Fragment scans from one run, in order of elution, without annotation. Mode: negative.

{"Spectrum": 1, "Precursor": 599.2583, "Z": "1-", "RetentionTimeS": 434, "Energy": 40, "peaks": {"78.9578": 178, "110.9842": 156, "112.9845": 126, "146.9370": 81, "149.0013": 69, "153.8866": 75, "167.0097": 102, "221.8117": 170, "221.8366": 160, "252.9955": 77, "266.2194": 84, "281.1138": 69, "295.2645": 1000, "346.9912": 86, "364.9784": 91, "414.9788": 131, "463.2829": 490, "531.2725": 164, "559.0026": 105}}

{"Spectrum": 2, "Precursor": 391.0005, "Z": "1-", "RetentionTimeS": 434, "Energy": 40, "peaks": {"85.0639": 137, "165.2134": 168, "219.1288": 475, "219.1560": 1000, "264.9944": 209, "266.9876": 477, "286.9906": 199, "302.9876": 542, "330.9808": 404, "350.9890": 631, "370.9926": 665}}

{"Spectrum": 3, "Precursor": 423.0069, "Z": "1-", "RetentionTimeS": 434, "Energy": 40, "peaks": {"78.9578": 887, "152.9950": 1000, "253.2193": 174, "254.2209": 504, "255.2333": 514, "278.9857": 141, "314.9872": 251, "342.9818": 287, "353.9816": 126, "362.9906": 222, "382.9937": 373, "396.6502": 122, "402.9898": 462}}

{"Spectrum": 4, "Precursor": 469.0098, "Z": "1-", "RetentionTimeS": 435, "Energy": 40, "peaks": {"76.0388": 138, "78.9580": 569, "112.9843": 363, "251.2041": 208, "264.9877": 167, "269.2120": 503, "270.2158": 401, "271.2237": 1000, "314.9881": 251, "388.9889": 347, "409.0038": 257, "428.9836": 195, "448.9944": 501}}

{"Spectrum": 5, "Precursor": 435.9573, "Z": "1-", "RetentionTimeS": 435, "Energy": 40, "peaks": {"78.9577": 143, "96.9589": 30, "110.9840": 104, "167.0105": 105, "185.0214": 38, "267.1971": 486, "267.2336": 1000, "268.2010": 81, "268.2367": 139, "269.2132": 116, "311.9746": 188, "435.9550": 117}}

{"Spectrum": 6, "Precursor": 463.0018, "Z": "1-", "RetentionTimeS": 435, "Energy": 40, "peaks": {"78.9578": 82, "110.9840": 68, "167.0104": 95, "295.2642": 1000}}

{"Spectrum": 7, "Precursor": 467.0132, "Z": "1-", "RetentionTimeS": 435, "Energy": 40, "peaks": {"78.9578": 220, "140.0110": 69, "155.1067": 43, "171.1016": 77, "196.0374": 129, "214.0479": 32, "251.2010": 123, "252.2050": 32, "269.2122": 1000, "270.2154": 262}}

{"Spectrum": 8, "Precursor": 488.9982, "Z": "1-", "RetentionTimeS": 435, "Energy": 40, "peaks": {"78.9580": 424, "88.9927": 114, "120.9610": 119, "148.9563": 358, "216.9434": 114, "218.1646": 349, "218.1915": 1000, "253.2182": 271, "284.9326": 264, "352.8558": 162, "388.9876": 224, "408.9909": 142, "421.2370": 170, "428.9928": 173, "448.9927": 210, "468.9883": 228, "489.0054": 385}}

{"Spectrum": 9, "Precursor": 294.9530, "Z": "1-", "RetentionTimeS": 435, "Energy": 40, "peaks": {"102.9875": 132, "114.9873": 174, "130.9825": 596, "136.9313": 60, "140.9944": 54, "152.8302": 47, "158.9778": 1000, "159.9789": 73, "162.9980": 61, "164.9257": 72, "178.9913": 116, "206.9859": 104, "214.9915": 83, "226.9651": 196, "226.9911": 101, "228.9886": 124, "230.9844": 65, "254.9852": 129, "266.9849": 124, "274.9945": 182}}

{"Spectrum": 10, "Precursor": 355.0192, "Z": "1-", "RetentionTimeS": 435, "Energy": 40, "peaks": {"61.0202": 72, "78.9469": 86, "78.9580": 136, "92.9946": 82, "175.1122": 117, "183.0111": 214, "190.9926": 114, "210.9995": 108, "228.9886": 150, "251.0129": 92, "266.9864": 166, "287.0806": 87, "287.2229": 139, "288.0852": 1000, "294.9824": 109, "314.9835": 520, "334.9919": 274}}

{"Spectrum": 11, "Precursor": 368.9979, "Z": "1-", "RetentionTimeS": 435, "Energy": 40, "peaks": {"78.9583": 154, "136.9314": 347, "146.9606": 148, "157.9519": 151, "164.9266": 1000, "174.9559": 354, "199.8492": 147, "216.9895": 329, "244.9830": 228, "246.2677": 158, "248.0645": 145, "252.9881": 254, "254.9882": 160, "264.9909": 221, "269.0095": 173, "282.9788": 155, "284.9954": 200, "300.1662": 271, "300.2537": 319, "300.9915": 193, "302.9886": 175, "328.9868": 654, "348.9891": 338}}

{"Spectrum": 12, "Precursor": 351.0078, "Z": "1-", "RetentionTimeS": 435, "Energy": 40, "peaks": {"74.0623": 41, "78.9579": 1000, "79.1127": 46, "96.9589": 139, "178.9909": 79, "214.9908": 49, "226.9940": 80, "240.9886": 73, "246.9987": 56, "290.9876": 188, "300.9858": 44, "302.9858": 52, "306.9065": 179, "310.9938": 108, "330.9980": 149, "339.9167": 45}}

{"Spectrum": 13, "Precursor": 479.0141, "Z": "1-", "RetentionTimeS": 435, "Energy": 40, "peaks": {"78.9577": 175, "138.9093": 203, "206.8974": 1000, "226.9987": 165, "274.8855": 516, "281.2122": 489, "342.8707": 202, "350.9873": 263, "352.9834": 200, "358.9896": 184, "378.9793": 210, "398.9915": 167, "404.8539": 254, "418.9842": 360, "438.9839": 287, "458.9836": 381}}

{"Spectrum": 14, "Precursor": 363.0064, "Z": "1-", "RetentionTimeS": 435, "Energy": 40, "peaks": {"95.1285": 67, "114.9874": 151, "130.9825": 522, "158.9774": 1000, "196.9959": 69, "218.0179": 715, "218.0441": 146, "226.9645": 445, "252.9872": 102, "282.9991": 82, "302.9852": 468, "314.9870": 145, "322.9918": 220, "342.9878": 158}}

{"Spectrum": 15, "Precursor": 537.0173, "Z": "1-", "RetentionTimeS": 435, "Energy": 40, "peaks": {"72.8768": 226, "78.9578": 242, "90.1107": 191, "109.9156": 206, "112.9846": 574, "116.0644": 224, "128.0185": 233, "186.0438": 206, "217.9898": 340, "218.0249": 1000, "224.8225": 328, "224.8448": 402, "248.9570": 234, "302.9861": 235, "352.9901": 299, "372.9868": 292, "392.9932": 296, "422.1872": 221, "436.9897": 249, "457.0013": 259, "476.9830": 279, "496.9987": 279}}

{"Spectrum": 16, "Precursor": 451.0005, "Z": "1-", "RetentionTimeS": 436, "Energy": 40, "peaks": {"59.0486": 49, "78.9580": 159, "110.9746": 87, "253.2176": 158, "256.9833": 70, "278.9863": 64, "283.2275": 302, "283.2645": 1000, "283.2995": 80, "370.9947": 117, "390.9827": 200, "410.9926": 115, "430.9883": 129}}

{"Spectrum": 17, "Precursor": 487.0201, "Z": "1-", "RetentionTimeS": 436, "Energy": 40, "peaks": {"96.9590": 1000, "98.0624": 413, "264.9904": 544, "302.9868": 790, "322.9913": 664, "338.9879": 469, "340.9886": 496, "342.9980": 488, "376.9828": 475, "386.9904": 476, "446.9884": 952, "466.9877": 699}}

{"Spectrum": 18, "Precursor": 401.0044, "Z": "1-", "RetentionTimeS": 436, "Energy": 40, "peaks": {"70.9574": 284, "78.9579": 491, "112.9844": 954, "184.8504": 298, "228.9893": 416, "244.9863": 322, "256.8428": 304, "256.9857": 435, "265.8679": 292, "272.9964": 416, "284.9990": 345, "285.6909": 318, "300.9904": 437, "314.9841": 387, "320.9948": 399, "340.9854": 1000, "352.9853": 320, "360.9964": 969, "380.9984": 574}}

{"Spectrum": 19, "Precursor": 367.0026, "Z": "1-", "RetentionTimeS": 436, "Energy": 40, "peaks": {"63.0302": 33, "219.0055": 38, "224.8309": 62, "231.1751": 100, "240.9907": 60, "278.9872": 51, "299.1627": 1000, "300.1672": 47, "306.9802": 64, "326.9868": 124, "346.9948": 160}}

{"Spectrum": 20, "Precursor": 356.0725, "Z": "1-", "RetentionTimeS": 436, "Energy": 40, "peaks": {"175.1120": 102, "220.0992": 35, "288.0853": 1000, "289.0887": 43, "356.0707": 121}}

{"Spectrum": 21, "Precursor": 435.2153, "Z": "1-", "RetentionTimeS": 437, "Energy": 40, "peaks": {"78.9578": 99, "80.9641": 44, "110.9841": 65, "167.0103": 88, "185.0212": 39, "219.7715": 68, "219.7987": 66, "266.9874": 31, "267.1969": 407, "267.2331": 1000, "268.2358": 35, "299.1630": 34, "311.9741": 50, "328.9830": 47, "374.9881": 40, "394.9842": 39, "414.9899": 71}}

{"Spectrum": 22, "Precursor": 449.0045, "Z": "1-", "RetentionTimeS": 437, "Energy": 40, "peaks": {"74.0236": 1000, "78.9578": 426, "152.9952": 487, "175.9106": 164, "218.7887": 453, "218.8154": 827, "240.9901": 275, "264.9886": 183, "281.2148": 364, "281.2496": 524, "340.9836": 242, "369.0073": 198, "388.9909": 347, "408.9875": 332, "428.9888": 586}}

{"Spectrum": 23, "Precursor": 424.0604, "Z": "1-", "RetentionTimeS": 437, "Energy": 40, "peaks": {"75.9627": 48, "78.9579": 244, "105.9468": 56, "123.0991": 56, "152.9953": 367, "175.1117": 57, "218.7807": 176, "218.8271": 84, "224.8232": 84, "224.8447": 72, "227.2005": 289, "255.2330": 94, "288.0851": 1000, "356.0731": 420}}

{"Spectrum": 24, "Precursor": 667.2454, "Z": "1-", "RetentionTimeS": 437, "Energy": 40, "peaks": {"78.9581": 106, "112.9846": 185, "141.1758": 88, "167.0105": 95, "190.9269": 97, "295.2637": 1000, "349.0048": 87, "463.2827": 420, "531.2726": 214, "562.0123": 90}}

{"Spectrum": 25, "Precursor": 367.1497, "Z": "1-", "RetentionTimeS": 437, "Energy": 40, "peaks": {"56.8938": 38, "96.9581": 44, "111.9250": 37, "116.9946": 52, "130.9258": 40, "178.9919": 40, "205.1616": 47, "220.2235": 243, "223.0007": 37, "231.1754": 63, "240.9884": 64, "299.1631": 1000, "300.1685": 47, "306.9845": 132, "318.9807": 52, "326.9891": 145, "346.9958": 126, "367.1504": 273}}

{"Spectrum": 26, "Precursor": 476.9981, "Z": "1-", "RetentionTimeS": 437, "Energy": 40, "peaks": {"83.0504": 253, "114.0781": 236, "172.8717": 280, "312.9891": 257, "396.9971": 405, "416.9926": 452, "436.9952": 509, "476.9916": 1000}}

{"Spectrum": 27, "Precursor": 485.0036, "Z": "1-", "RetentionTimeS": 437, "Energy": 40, "peaks": {"51.0086": 116, "56.9027": 134, "78.9577": 157, "212.9312": 142, "218.2302": 1000, "218.2571": 600, "464.9817": 399}}

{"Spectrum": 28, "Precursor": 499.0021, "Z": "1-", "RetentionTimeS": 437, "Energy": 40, "peaks": {"78.9575": 189, "88.9772": 195, "130.9827": 295, "152.9942": 234, "158.9781": 477, "218.2302": 769, "218.2673": 303, "224.8319": 359, "270.2157": 273, "289.7696": 244, "310.2140": 212, "314.9895": 358, "375.7065": 235, "438.9885": 339, "478.9928": 248, "498.9947": 1000}}

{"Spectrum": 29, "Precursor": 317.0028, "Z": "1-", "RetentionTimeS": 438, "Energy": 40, "peaks": {"112.9846": 1000, "180.9722": 91}}

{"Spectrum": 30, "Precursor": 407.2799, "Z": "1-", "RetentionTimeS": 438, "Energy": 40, "peaks": {"66.9110": 31, "70.8787": 32, "78.9577": 99, "96.9585": 85, "130.8867": 33, "152.9948": 181, "177.0908": 47, "218.8663": 38, "238.7977": 41, "276.9881": 47, "290.9836": 46, "326.9874": 99, "338.9870": 52, "339.1672": 63, "345.2754": 38, "346.9887": 35, "366.9883": 126, "386.9966": 104, "407.2807": 1000}}

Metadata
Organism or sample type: Edwardsiella tarda
Acquired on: Agilent 6470A
Preparation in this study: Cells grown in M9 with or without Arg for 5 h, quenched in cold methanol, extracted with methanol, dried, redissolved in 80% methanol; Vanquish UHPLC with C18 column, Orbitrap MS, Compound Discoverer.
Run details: treatment: exogenous L-arginine; strain: ATCC 15947; medium: M9 minimal medium; time: 5 h; material: Bacterial cells
Study: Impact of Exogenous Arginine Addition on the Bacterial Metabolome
